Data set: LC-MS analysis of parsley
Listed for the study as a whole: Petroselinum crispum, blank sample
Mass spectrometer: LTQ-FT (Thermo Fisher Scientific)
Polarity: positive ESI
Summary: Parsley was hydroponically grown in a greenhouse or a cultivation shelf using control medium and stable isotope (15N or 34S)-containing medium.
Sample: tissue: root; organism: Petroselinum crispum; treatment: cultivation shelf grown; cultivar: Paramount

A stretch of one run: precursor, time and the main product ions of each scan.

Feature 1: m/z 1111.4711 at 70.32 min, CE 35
(442.6529 64%); (550.4491 100%); (556.4327 49%); (665.1347 23%); (730.8333 24%);
(1037.4387 18%); (1062.7697 13%); (1068.4130 20%); (1075.4377 22%); (1081.2390 49%);
(1093.3636 13%); (1094.0769 16%)

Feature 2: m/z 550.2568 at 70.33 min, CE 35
(403.2768 100%); (421.1049 9%); (475.2606 9%)

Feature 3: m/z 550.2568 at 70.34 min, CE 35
(404.3682 100%); (405.3384 43%); (421.1240 3%); (422.1453 12%); (423.1904 4%);
(475.4771 2%); (476.3058 8%); (477.3063 4%)

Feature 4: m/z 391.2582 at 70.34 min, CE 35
(114.0672 3%); (130.0108 25%); (141.9182 14%); (159.0326 100%); (245.0225 2%);
(373.4210 11%); (374.2263 41%)

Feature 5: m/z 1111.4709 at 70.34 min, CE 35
(384.2536 10%); (408.2455 6%); (550.3204 22%); (612.5309 17%); (659.4469 17%);
(693.4023 20%); (829.6504 10%); (863.1028 23%); (880.5319 12%); (938.8887 31%);
(954.3899 16%); (964.8992 7%); (966.3241 30%); (980.9203 9%); (1000.5387 14%);
(1068.9486 14%); (1076.8364 12%); (1093.6060 100%)

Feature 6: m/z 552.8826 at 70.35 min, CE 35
(403.4481 16%); (405.3191 100%); (406.3838 7%); (422.6514 4%); (423.2662 9%);
(477.2567 9%); (534.2859 3%)

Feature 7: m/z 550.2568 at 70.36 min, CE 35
(403.2712 100%); (421.1160 9%); (475.3533 7%)

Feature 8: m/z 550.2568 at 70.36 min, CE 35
(404.3400 100%); (405.2817 46%); (421.3183 4%); (422.1704 12%); (423.2386 3%);
(476.3027 9%); (477.4390 4%)

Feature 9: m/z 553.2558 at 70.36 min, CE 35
(403.3231 12%); (404.3199 25%); (405.2958 100%); (406.2795 54%); (422.3344 3%);
(423.2424 13%); (424.2792 5%); (476.4479 2%); (477.3279 8%); (478.2713 6%)

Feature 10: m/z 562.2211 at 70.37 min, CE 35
(245.0775 5%); (272.2007 27%); (273.1875 7%); (291.1899 7%); (356.1929 3%);
(367.2744 3%); (384.2194 100%); (385.2634 26%); (415.3532 3%); (441.2293 4%);
(459.2267 16%); (460.3837 7%); (469.2211 4%); (487.2250 88%); (488.2363 37%);
(518.4655 6%); (544.2866 21%); (545.3408 12%)

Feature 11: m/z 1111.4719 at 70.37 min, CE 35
(550.4921 100%); (563.1545 63%); (581.4324 14%); (653.5333 83%); (785.7667 22%);
(804.6136 54%); (809.6245 14%); (898.2386 14%); (917.6459 32%); (921.6974 43%);
(931.3597 17%); (949.6289 36%); (950.4976 43%); (1050.4678 23%); (1081.9530 22%);
(1084.3973 15%); (1094.4084 20%); (1096.0432 18%)

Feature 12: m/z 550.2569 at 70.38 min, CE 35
(403.3187 27%); (404.2937 100%); (405.2964 44%); (421.2955 3%); (422.1937 11%);
(423.1239 4%); (476.2921 8%); (477.3226 4%)

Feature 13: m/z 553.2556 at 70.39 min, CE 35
(403.3065 11%); (404.4045 32%); (405.3148 100%); (406.2944 50%); (422.7065 7%);
(423.3202 8%); (424.2319 4%); (477.3549 7%); (478.3676 5%)

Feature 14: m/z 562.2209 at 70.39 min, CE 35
(245.1737 4%); (264.1014 3%); (272.2235 24%); (273.2578 9%); (291.1405 8%);
(356.2758 5%); (384.3011 100%); (385.2305 30%); (415.2869 4%); (441.2562 4%);
(459.2511 13%); (460.2983 8%); (469.2784 3%); (487.2707 85%); (488.2243 44%);
(518.3970 6%); (544.3018 24%); (545.3813 16%)

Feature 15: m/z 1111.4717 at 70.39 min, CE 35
(475.0943 14%); (481.3073 13%); (518.1675 20%); (622.6866 16%); (652.1135 17%);
(708.4799 9%); (823.6467 17%); (889.3806 13%); (984.3083 21%); (1032.6162 59%);
(1069.2953 17%); (1077.5544 19%); (1094.5717 24%); (1095.8630 100%)

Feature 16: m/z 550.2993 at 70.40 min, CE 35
(403.2676 100%); (421.2620 7%); (475.2370 8%)

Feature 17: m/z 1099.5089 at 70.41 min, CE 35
(476.5634 12%); (550.1439 42%); (653.6039 20%); (716.3393 41%); (769.4598 14%);
(841.0056 15%); (850.7233 52%); (873.7690 20%); (952.0186 11%); (969.4200 100%);
(1024.3203 78%); (1054.8647 22%); (1063.2389 33%); (1080.7766 51%)

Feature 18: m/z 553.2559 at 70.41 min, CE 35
(403.2664 12%); (404.4288 30%); (405.3007 100%); (406.3571 44%); (422.2755 5%);
(423.1931 12%); (424.1848 3%); (477.2311 9%); (478.2966 4%); (534.2831 2%)

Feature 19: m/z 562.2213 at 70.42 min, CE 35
(245.0784 5%); (272.2329 25%); (273.2216 7%); (290.9965 8%); (356.3227 3%);
(367.2719 5%); (384.3138 100%); (385.2750 24%); (415.1841 5%); (441.3203 4%);
(459.2363 14%); (460.2649 7%); (469.2894 4%); (487.2408 78%); (488.2236 31%);
(518.3801 5%); (544.3231 22%); (545.3945 13%)

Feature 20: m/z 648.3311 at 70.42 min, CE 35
(191.1640 5%); (207.0605 3%); (221.1653 3%); (223.1549 11%); (274.1675 3%);
(309.2532 3%); (315.2249 6%); (327.2412 13%); (341.1769 15%); (373.3193 78%);
(399.3724 12%); (416.2911 16%); (444.2347 4%); (501.3325 3%); (502.3760 7%);
(519.3436 100%); (573.4190 10%); (630.4464 5%)

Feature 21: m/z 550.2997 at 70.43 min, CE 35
(403.2610 100%); (421.1938 8%); (475.3309 7%)

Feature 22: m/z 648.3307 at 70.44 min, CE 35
(191.0321 4%); (221.0761 3%); (223.1014 10%); (274.1188 5%); (309.2847 3%);
(315.1338 7%); (327.2460 11%); (331.2577 3%); (341.2964 18%); (373.2430 74%);
(399.3490 9%); (416.3785 18%); (444.3265 4%); (501.3283 3%); (502.3059 7%);
(519.2512 100%); (573.3232 10%); (630.4849 4%)

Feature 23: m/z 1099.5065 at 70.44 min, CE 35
(479.5535 78%); (669.3723 100%); (841.5000 30%); (881.0917 48%); (951.2972 21%);
(952.6359 31%); (1001.7662 44%); (1037.6975 42%); (1080.7766 81%); (1081.4349 32%)

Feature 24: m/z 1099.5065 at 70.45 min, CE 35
(361.9651 24%); (462.1563 25%); (525.2098 18%); (550.2454 20%); (881.7129 75%);
(989.7316 31%); (996.6976 69%); (1033.9004 100%)

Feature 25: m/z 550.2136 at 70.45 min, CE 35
(403.2910 100%); (421.1530 7%); (475.2996 8%)

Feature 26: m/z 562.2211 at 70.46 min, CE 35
(272.1708 7%); (273.1699 5%); (316.1962 4%); (384.2552 17%); (385.2751 29%);
(386.3386 10%); (417.3461 8%); (460.2542 4%); (461.3535 12%); (487.2960 3%);
(488.2615 28%); (489.3192 100%); (494.3635 4%); (507.3022 3%); (520.4258 3%);
(536.4527 4%); (545.3568 9%); (546.2516 13%)

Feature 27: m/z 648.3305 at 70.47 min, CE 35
(191.1988 3%); (223.1339 13%); (263.1144 3%); (274.1033 4%); (309.1346 4%);
(315.1874 6%); (327.1741 15%); (331.3030 4%); (341.2428 19%); (373.2259 84%);
(399.3652 8%); (416.1810 16%); (444.3372 4%); (502.3774 8%); (518.3209 5%);
(519.2966 100%); (573.3539 15%); (630.4070 4%)

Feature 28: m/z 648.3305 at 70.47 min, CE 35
(223.0735 9%); (274.1404 6%); (315.1116 7%); (327.0992 12%); (341.2340 14%);
(342.2180 4%); (373.2001 69%); (374.2307 13%); (399.2868 7%); (416.2705 16%);
(417.3204 3%); (444.1583 5%); (502.1957 8%); (503.4636 3%); (519.2717 100%);
(520.3209 23%); (573.3859 11%); (630.4612 3%)

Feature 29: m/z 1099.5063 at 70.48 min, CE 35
(418.4148 45%); (502.7981 52%); (525.5854 55%); (611.1907 48%); (665.7298 43%);
(827.5680 31%); (856.6863 81%); (857.4670 29%); (901.2111 29%); (922.7300 29%);
(933.6794 41%); (969.9167 29%); (970.8768 59%); (979.0536 65%); (1023.6057 100%);
(1039.3429 44%); (1080.9355 98%); (1081.8839 45%)

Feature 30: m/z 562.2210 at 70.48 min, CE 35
(272.2107 6%); (273.2005 6%); (290.9782 3%); (316.2995 5%); (384.2561 15%);
(385.2917 30%); (386.2970 11%); (417.3203 13%); (435.3544 4%); (443.3771 4%);
(460.4788 6%); (461.3810 11%); (488.2266 29%); (489.2715 100%); (494.2925 5%);
(536.4003 5%); (545.3257 10%); (546.2903 17%)

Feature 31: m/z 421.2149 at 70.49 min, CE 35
(403.2381 100%); (404.3535 2%)

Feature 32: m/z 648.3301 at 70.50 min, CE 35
(191.1080 3%); (223.1235 10%); (274.0452 6%); (315.0770 6%); (327.1449 14%);
(341.2444 13%); (342.2647 5%); (373.2284 64%); (374.2548 15%); (399.2276 9%);
(416.1927 15%); (417.1933 4%); (502.4221 5%); (519.2716 100%); (520.3793 24%);
(573.3784 8%); (630.3552 3%); (631.3974 3%)

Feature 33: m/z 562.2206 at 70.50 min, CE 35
(272.1816 6%); (273.1697 6%); (316.2798 4%); (384.2374 18%); (385.3099 30%);
(386.3137 11%); (417.3405 19%); (426.3837 3%); (443.3038 4%); (460.2520 5%);
(461.3129 16%); (487.4592 5%); (488.2413 24%); (489.2723 100%); (494.3113 4%);
(536.3937 5%); (545.3276 9%); (546.3054 17%)

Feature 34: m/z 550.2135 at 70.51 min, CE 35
(403.3062 100%); (421.1948 8%); (475.3582 7%)

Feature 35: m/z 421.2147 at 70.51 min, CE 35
(384.3391 2%); (403.2523 100%); (404.2349 2%)

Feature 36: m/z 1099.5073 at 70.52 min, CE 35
(395.2035 63%); (510.3368 35%); (553.2660 64%); (722.4860 52%); (723.4442 49%);
(729.2919 19%); (842.2415 72%); (905.1511 49%); (971.8873 62%); (1037.8035 22%);
(1057.1815 28%); (1082.2402 100%)

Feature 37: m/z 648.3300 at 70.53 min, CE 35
(223.0658 9%); (273.9859 5%); (315.1635 7%); (327.1495 10%); (341.2692 10%);
(342.2960 4%); (373.2252 61%); (374.2771 13%); (381.1963 3%); (399.2775 8%);
(416.2454 18%); (417.3792 4%); (444.2637 4%); (502.3807 7%); (519.3168 100%);
(520.3383 19%); (573.3506 9%); (630.4962 3%)

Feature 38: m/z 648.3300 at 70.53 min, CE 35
(223.0951 8%); (274.0424 4%); (327.2273 7%); (328.1747 5%); (341.1028 9%);
(342.3040 11%); (373.2408 32%); (374.2249 51%); (375.2898 13%); (400.2813 8%);
(416.3466 6%); (417.2558 18%); (503.3027 6%); (519.4560 32%); (520.3167 100%);
(521.3481 22%); (574.3984 13%); (631.3752 4%)

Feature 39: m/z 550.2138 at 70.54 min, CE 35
(178.9834 2%); (403.2759 100%); (421.1559 9%); (475.3525 8%)

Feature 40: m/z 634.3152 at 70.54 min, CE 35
(209.1049 9%); (238.2338 8%); (295.1317 25%); (296.1530 11%); (313.2106 25%);
(359.2914 65%); (383.3455 18%); (384.4259 11%); (385.2844 15%); (401.1194 9%);
(402.2001 17%); (486.3131 22%); (487.2970 10%); (488.4117 10%); (505.3909 100%);
(559.4117 18%); (615.4639 13%); (616.4103 8%)

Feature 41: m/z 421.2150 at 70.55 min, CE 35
(403.2421 100%); (404.2893 3%)

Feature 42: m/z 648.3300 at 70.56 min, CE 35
(223.1688 7%); (224.1048 5%); (274.0746 5%); (327.2036 7%); (328.1230 5%);
(341.3680 7%); (342.3700 9%); (373.3334 31%); (374.2915 47%); (375.3599 11%);
(400.3038 5%); (416.4107 9%); (417.2755 15%); (503.4120 7%); (519.4490 24%);
(520.3207 100%); (521.2993 22%); (574.3997 9%)

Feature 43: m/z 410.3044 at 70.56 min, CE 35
(128.1075 3%); (182.1879 51%); (201.2022 2%); (229.1400 27%); (260.2231 4%);
(392.3439 100%)

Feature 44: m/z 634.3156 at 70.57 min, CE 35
(209.0700 10%); (295.1497 20%); (296.1450 8%); (313.2460 23%); (357.2164 8%);
(359.1673 73%); (383.2900 20%); (384.2422 10%); (385.2411 18%); (402.2148 20%);
(485.3531 9%); (486.3445 36%); (487.5270 11%); (488.3409 15%); (505.2889 100%);
(559.5026 18%); (615.6658 10%); (616.3449 9%)

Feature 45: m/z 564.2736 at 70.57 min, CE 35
(272.1969 7%); (273.1699 8%); (384.3303 24%); (385.2946 36%); (386.3463 12%);
(417.2910 100%); (435.1961 9%); (460.3151 6%); (461.2960 12%); (475.3119 6%);
(487.4091 5%); (488.3602 37%); (489.3014 76%); (507.1191 4%); (520.3113 4%);
(536.3981 4%); (545.3494 15%); (546.2956 13%)

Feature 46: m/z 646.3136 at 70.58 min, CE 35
(210.1502 17%); (218.0757 10%); (309.2165 49%); (313.1251 33%); (339.3079 7%);
(347.2697 7%); (370.2190 14%); (371.2059 21%); (396.3577 17%); (397.3380 8%);
(398.4280 8%); (414.3939 28%); (499.3058 79%); (517.3530 100%); (571.4559 21%);
(600.1866 5%); (627.8635 9%); (628.4738 8%)

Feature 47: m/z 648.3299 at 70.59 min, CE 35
(222.9602 9%); (327.1512 8%); (328.2212 7%); (341.3580 8%); (342.3528 10%);
(373.2246 30%); (374.2588 50%); (375.3442 15%); (400.3672 6%); (416.2491 7%);
(417.2505 15%); (418.2264 4%); (503.3151 5%); (519.2572 18%); (520.2963 100%);
(521.3973 22%); (574.4488 8%); (632.4617 5%)

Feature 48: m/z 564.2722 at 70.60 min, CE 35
(272.2276 5%); (273.2241 4%); (384.3570 16%); (385.2679 26%); (386.3688 5%);
(417.2659 100%); (435.2415 8%); (443.2371 2%); (460.3631 3%); (461.3661 7%);
(475.2413 7%); (487.3321 4%); (488.2380 17%); (489.2261 47%); (507.3443 2%);
(520.3073 3%); (545.3189 7%); (546.2879 10%)

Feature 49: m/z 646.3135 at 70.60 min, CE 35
(210.0480 16%); (222.1139 8%); (274.1060 5%); (309.2243 43%); (313.1530 28%);
(321.1493 7%); (325.2372 5%); (337.2407 5%); (370.2498 17%); (371.2888 23%);
(396.3432 20%); (398.2670 8%); (414.3375 28%); (431.0795 7%); (499.2676 79%);
(517.3455 100%); (571.4357 19%); (627.5789 7%)

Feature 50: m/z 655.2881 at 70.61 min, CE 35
(403.4268 3%); (571.2941 27%); (601.2826 13%); (619.2756 33%); (636.6898 13%);
(637.3184 100%)

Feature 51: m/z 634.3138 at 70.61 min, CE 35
(191.1513 11%); (234.9996 11%); (295.1689 21%); (296.0430 15%); (313.1876 26%);
(359.1517 76%); (383.4467 32%); (385.3356 20%); (401.3939 16%); (402.2902 18%);
(486.2670 37%); (487.3079 15%); (488.3286 17%); (504.3377 10%); (505.3550 100%);
(559.4284 17%); (615.5566 14%); (616.4160 13%)

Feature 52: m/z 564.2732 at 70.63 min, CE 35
(272.2227 3%); (273.2527 3%); (384.3576 9%); (385.2800 17%); (386.2829 5%);
(417.3156 100%); (434.7831 4%); (435.3841 5%); (460.2731 2%); (461.2247 5%);
(475.3198 7%); (487.3663 2%); (488.3753 15%); (489.2723 25%); (545.3625 5%);
(546.3013 8%)

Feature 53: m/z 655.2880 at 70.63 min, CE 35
(571.2974 23%); (601.4059 9%); (619.2117 36%); (637.2541 100%)

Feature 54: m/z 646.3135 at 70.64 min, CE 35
(208.1425 6%); (210.0707 8%); (218.0993 8%); (309.1299 44%); (313.2015 36%);
(321.1445 5%); (325.1796 7%); (370.2701 23%); (371.3306 22%); (387.3135 5%);
(398.4391 11%); (414.3054 36%); (499.2556 82%); (517.2529 100%); (571.4360 16%);
(580.8113 5%); (627.5677 6%); (628.5270 19%)

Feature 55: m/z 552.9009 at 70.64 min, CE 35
(403.2624 12%); (404.3201 18%); (405.2925 100%); (406.3519 6%); (422.4799 3%);
(423.1964 11%); (477.2143 8%); (534.3113 2%)

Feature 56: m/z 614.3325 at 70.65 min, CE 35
(418.2811 18%); (438.3214 12%); (441.2106 12%); (452.3775 12%); (454.3765 16%);
(467.3626 19%); (489.1545 12%); (524.8118 14%); (536.9258 12%); (553.9201 15%);
(576.3531 12%); (578.3181 13%); (580.6736 18%); (581.3754 59%); (582.5040 22%);
(595.3348 56%); (596.3556 100%); (604.6064 11%)

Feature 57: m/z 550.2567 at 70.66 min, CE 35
(403.3019 100%); (404.2790 30%); (421.1208 10%); (422.2256 2%); (475.2707 8%);
(476.3651 3%)

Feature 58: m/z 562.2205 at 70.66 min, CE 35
(245.1746 4%); (264.2562 4%); (272.2073 22%); (291.2130 6%); (356.2942 3%);
(367.2922 4%); (384.3521 100%); (415.2744 9%); (433.2147 5%); (441.2857 4%);
(443.3372 3%); (459.2538 14%); (469.2418 4%); (487.2034 71%); (505.3576 2%);
(534.3962 4%); (543.5862 9%); (544.3297 22%)

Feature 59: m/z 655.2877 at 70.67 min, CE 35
(364.1278 2%); (571.2881 23%); (601.3210 8%); (619.2296 30%); (637.2614 100%)

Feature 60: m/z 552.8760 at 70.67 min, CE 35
(403.3092 12%); (404.4316 30%); (405.3209 100%); (406.4088 4%); (422.3074 3%);
(423.2104 10%); (477.3497 10%); (534.2958 3%)

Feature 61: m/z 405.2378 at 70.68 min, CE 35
(129.9452 6%); (192.1037 4%); (193.1547 4%); (196.1329 3%); (215.0841 5%);
(225.0854 23%); (258.2310 4%); (259.2742 9%); (276.2798 10%); (301.2722 4%);
(341.2822 4%); (342.2983 6%); (359.3466 11%); (369.3144 39%); (370.2748 22%);
(377.3314 7%); (387.3040 100%); (388.2758 64%)

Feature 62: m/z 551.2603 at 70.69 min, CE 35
(403.2797 100%); (404.2878 39%); (421.1442 12%); (422.2072 3%); (475.2654 8%);
(476.3704 3%)

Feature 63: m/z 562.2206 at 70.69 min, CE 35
(245.2024 4%); (264.1136 5%); (272.1617 21%); (291.0313 8%); (356.2867 3%);
(367.3110 3%); (384.2796 100%); (415.2728 12%); (433.2219 5%); (441.3025 4%);
(459.2371 13%); (469.2784 7%); (487.2806 74%); (516.3768 2%); (518.3265 3%);
(534.2878 3%); (543.6517 14%); (544.3900 22%)

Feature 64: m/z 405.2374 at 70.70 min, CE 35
(129.9433 5%); (193.1970 4%); (210.8936 3%); (215.1469 5%); (225.0689 23%);
(258.2318 6%); (259.2081 8%); (276.1063 11%); (324.3016 3%); (341.3338 5%);
(342.2958 5%); (359.2323 12%); (360.2396 5%); (369.2790 40%); (370.2857 20%);
(377.4245 8%); (387.2476 100%); (388.3526 66%)

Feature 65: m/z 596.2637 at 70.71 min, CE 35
(467.3790 4%); (489.2040 9%); (520.2695 2%); (521.3006 4%); (564.3170 100%);
(577.4946 2%); (578.4209 5%)

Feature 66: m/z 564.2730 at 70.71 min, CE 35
(271.0876 12%); (386.2388 3%); (417.3203 100%); (418.3112 36%); (433.1852 5%);
(435.1803 12%); (436.3073 3%); (475.2300 8%); (476.2985 4%); (489.2286 8%);
(490.3521 3%); (546.2292 4%); (547.3243 4%)

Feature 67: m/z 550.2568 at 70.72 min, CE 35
(403.2858 100%); (421.1448 9%); (475.2591 8%)

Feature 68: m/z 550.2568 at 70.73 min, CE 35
(403.2953 100%); (404.2867 42%); (421.1258 12%); (422.1794 3%); (475.2759 7%);
(476.2784 3%); (532.2849 2%)

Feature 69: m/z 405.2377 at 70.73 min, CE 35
(130.0214 6%); (193.2039 5%); (196.1386 3%); (215.1523 4%); (225.1447 24%);
(258.3018 6%); (259.2924 6%); (276.2174 8%); (324.3536 3%); (341.2959 4%);
(342.2427 8%); (359.2082 12%); (360.2480 5%); (369.2880 36%); (370.2758 23%);
(377.3633 8%); (387.2672 100%); (388.3087 69%)

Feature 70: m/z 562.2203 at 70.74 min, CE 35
(245.0370 3%); (264.2145 5%); (272.2095 24%); (274.3253 2%); (291.1633 4%);
(367.2484 3%); (384.2736 100%); (415.2838 19%); (433.3267 9%); (441.3275 5%);
(459.2823 14%); (469.2546 4%); (487.2435 72%); (518.3122 4%); (534.4398 3%);
(543.5078 14%); (544.3295 22%)

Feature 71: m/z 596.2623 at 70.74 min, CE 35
(467.4045 2%); (489.2655 8%); (521.2844 2%); (564.3481 100%); (578.4747 3%)

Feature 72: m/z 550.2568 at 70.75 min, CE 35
(403.2577 100%); (421.0989 8%); (475.2586 8%)

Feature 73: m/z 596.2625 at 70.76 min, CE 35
(489.3235 7%); (521.3221 2%); (564.3195 100%); (578.4344 3%)

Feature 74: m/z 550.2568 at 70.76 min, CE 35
(403.2525 22%); (404.2997 46%); (405.3102 100%); (421.3005 2%); (422.2816 5%);
(423.2693 7%); (476.4148 4%); (477.3191 9%); (534.3233 3%)
